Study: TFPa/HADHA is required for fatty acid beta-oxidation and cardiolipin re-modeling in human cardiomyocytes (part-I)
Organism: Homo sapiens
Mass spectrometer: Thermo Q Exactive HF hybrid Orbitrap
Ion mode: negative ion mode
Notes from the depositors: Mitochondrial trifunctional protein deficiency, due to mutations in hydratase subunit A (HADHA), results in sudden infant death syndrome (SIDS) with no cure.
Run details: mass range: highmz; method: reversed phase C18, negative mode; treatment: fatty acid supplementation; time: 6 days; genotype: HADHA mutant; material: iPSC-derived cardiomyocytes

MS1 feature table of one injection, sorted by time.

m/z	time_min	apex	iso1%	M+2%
1413.008	9.29	2.2e4	-	-
1509.055	9.29	3.7e4	-	-
1468.032	9.29	3.2e4	88	39
1532.063	9.33	3.7e4	87	46
1300.915	9.36	2.3e4	-	-
1399.965	9.37	6.6e4	82	-
1507.972	9.37	5.0e4	104	-
1439.025	9.37	3.0e4	67	-
1488.966	9.37	1.9e4	-	-
1483.937	9.38	4.7e4	110	82
1590.999	9.38	2.1e4	63	-
1575.974	9.38	1.9e4	-	-
1301.921	9.38	1.7e4	-	-
1560.000	9.39	2.4e4	-	-
1489.969	9.39	1.7e4	-	-
1509.964	9.40	4.8e4	134	105
1535.973	9.40	4.5e4	118	96
1533.995	9.40	3.4e4	85	-
1493.964	9.40	2.5e4	76	55
1589.996	9.40	2.3e4	-	-
1592.964	9.40	1.8e4	80	-
1562.401	9.42	2.8e4	56	27
1559.403	9.43	6.4e4	88	-
1557.403	9.43	3.9e4	-	-
1571.417	9.43	2.2e4	147	-
1573.418	9.43	4.1e4	94	-
1558.403	9.44	6.0e4	-	-
1561.402	9.44	4.6e4	-	-
1460.045	9.44	3.4e4	-	-
1500.998	9.44	1.9e4	-	-
1560.019	9.45	4.3e4	86	65
1499.995	9.45	2.1e4	-	-
1504.028	9.46	8.9e4	-	-
1505.032	9.47	7.6e4	-	-
1508.062	9.53	4.7e4	-	-
1762.411	9.53	2.9e4	-	-
1530.044	9.53	1.9e4	-	-
1786.433	9.53	1.2e5	68	-
1760.413	9.53	7.3e4	-	-
1770.442	9.53	4.5e4	-	-
